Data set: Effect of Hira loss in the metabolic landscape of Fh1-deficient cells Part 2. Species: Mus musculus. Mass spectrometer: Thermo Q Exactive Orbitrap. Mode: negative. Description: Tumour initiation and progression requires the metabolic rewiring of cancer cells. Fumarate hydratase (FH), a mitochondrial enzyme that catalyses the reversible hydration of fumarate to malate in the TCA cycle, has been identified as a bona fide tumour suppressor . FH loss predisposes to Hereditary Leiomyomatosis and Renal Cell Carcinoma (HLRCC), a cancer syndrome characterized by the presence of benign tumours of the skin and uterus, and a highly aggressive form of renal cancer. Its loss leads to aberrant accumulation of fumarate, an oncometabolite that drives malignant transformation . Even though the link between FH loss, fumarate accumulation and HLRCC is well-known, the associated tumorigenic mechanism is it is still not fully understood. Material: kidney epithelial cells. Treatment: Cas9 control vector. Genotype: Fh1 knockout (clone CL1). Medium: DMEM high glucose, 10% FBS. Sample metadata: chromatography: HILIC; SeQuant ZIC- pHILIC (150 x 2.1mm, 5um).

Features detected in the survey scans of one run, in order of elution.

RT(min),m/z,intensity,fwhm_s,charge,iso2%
12.61,88.004,2.0e5,312,-,-
12.61,150.980,2.0e5,11,-,-
12.61,112.041,1.4e5,327,-,-
12.61,268.916,1.3e5,8,-,-
12.63,338.989,9.2e5,8,1,-
12.63,429.021,7.4e4,8,-,-
12.65,535.038,6.6e5,9,1,-
12.65,434.864,7.4e4,11,-,-
12.67,241.012,3.5e5,10,-,-
12.67,80.965,3.3e5,321,-,-
12.69,289.033,9.3e5,13,1,-
12.69,85.030,5.0e5,43,-,-
12.69,387.011,3.8e5,14,-,-
12.69,779.001,2.7e5,10,-,-
12.69,876.979,1.4e5,8,-,-
12.69,248.973,1.4e5,101,-,-
12.69,155.071,1.0e5,311,-,-
12.69,584.050,9.9e4,10,-,-
12.71,485.070,8.2e5,10,1,-
12.71,681.024,4.2e5,10,1,-
12.71,677.216,2.5e5,6,-,-
12.71,703.006,1.7e5,11,-,-
12.71,409.074,1.2e5,8,-,-
12.71,565.084,1.0e5,8,-,-
12.71,137.024,9.9e4,18,-,-
12.71,127.040,9.4e4,64,-,-
12.71,221.150,8.9e4,36,-,-
12.74,271.105,9.5e5,8,1,-
12.74,282.020,7.6e5,9,2,-
12.74,663.026,4.8e5,11,1,-
12.74,855.172,2.5e5,6,1,-
12.74,579.239,2.2e5,6,-,-
12.74,144.054,2.1e5,8,-,-
12.74,605.029,1.9e5,11,-,-
12.74,775.193,1.9e5,6,-,-
12.74,311.098,1.4e5,8,-,-
12.74,507.052,1.3e5,10,-,-
12.74,873.170,1.2e5,6,-,-
12.74,587.030,1.0e5,10,-,-
12.74,173.104,7.5e4,6,-,-
12.76,84.009,8.4e5,82,-,-
12.76,583.047,7.7e5,10,-,-
12.76,103.999,3.9e5,186,-,-
12.76,782.985,2.6e5,10,-,-
12.76,96.966,2.5e5,24,-,-
12.76,800.983,1.2e5,11,-,-
12.78,480.982,3.2e5,16,-,-
12.78,98.967,3.1e5,8,-,-
12.78,761.003,2.3e5,10,1,-
12.78,685.008,2.2e5,11,1,-
12.78,123.902,1.2e5,32,-,-
12.80,139.007,1.1e5,10,-,-
12.82,73.029,5.6e5,10,-,-
12.82,184.002,4.1e5,10,-,-
12.82,281.979,1.5e5,8,-,-
12.82,133.087,1.3e5,316,-,-
12.82,102.020,1.0e5,329,-,-
12.84,138.020,7.2e5,15,-,-
12.84,100.041,1.7e5,321,-,-
12.84,532.842,1.4e5,10,-,-
12.84,630.819,1.1e5,9,-,-
12.84,706.814,1.1e5,6,-,-
12.84,121.051,9.8e4,16,-,-
12.84,198.992,8.2e4,35,-,-
12.84,732.048,7.8e4,9,-,-
12.86,98.025,8.1e5,10,1,-
12.86,132.030,5.1e5,10,-,-
12.86,105.019,1.2e5,211,-,-
12.86,728.795,7.4e4,6,-,-
12.88,175.036,8.6e5,8,1,-
12.88,178.884,4.4e5,45,-,-
12.88,145.062,4.4e5,5,-,-
12.88,425.081,3.5e5,9,1,-
12.88,273.013,1.9e5,8,-,-
12.88,146.046,1.7e5,6,-,-
12.88,194.900,1.6e5,43,-,-
12.88,198.893,1.1e5,40,-,-
12.88,214.071,1.1e5,278,-,-
12.88,598.949,1.0e5,10,-,-
12.88,523.058,9.6e4,8,-,-
12.88,370.990,7.7e4,6,-,-
12.90,362.051,3.8e5,13,-,-
12.90,197.895,3.2e5,44,-,-
12.90,75.009,2.1e5,316,-,-
12.90,417.021,1.9e5,10,-,-
12.90,157.051,1.7e5,315,-,-
12.90,799.921,1.5e5,9,-,-
12.90,460.028,7.5e4,13,-,-
12.92,500.973,5.7e5,10,-,-
12.92,319.044,3.8e5,10,-,-
12.92,723.922,3.8e5,26,-,-
12.92,545.969,1.3e5,20,-,-
12.92,139.007,1.2e5,10,-,-
12.94,701.943,5.8e5,19,1,-
12.94,85.030,4.8e5,29,-,-
12.94,369.977,3.1e5,10,-,-
12.94,403.556,1.0e5,7,-,-
12.94,852.111,9.1e4,9,-,-
12.94,137.001,8.8e4,45,-,-
12.94,252.491,8.7e4,15,-,-
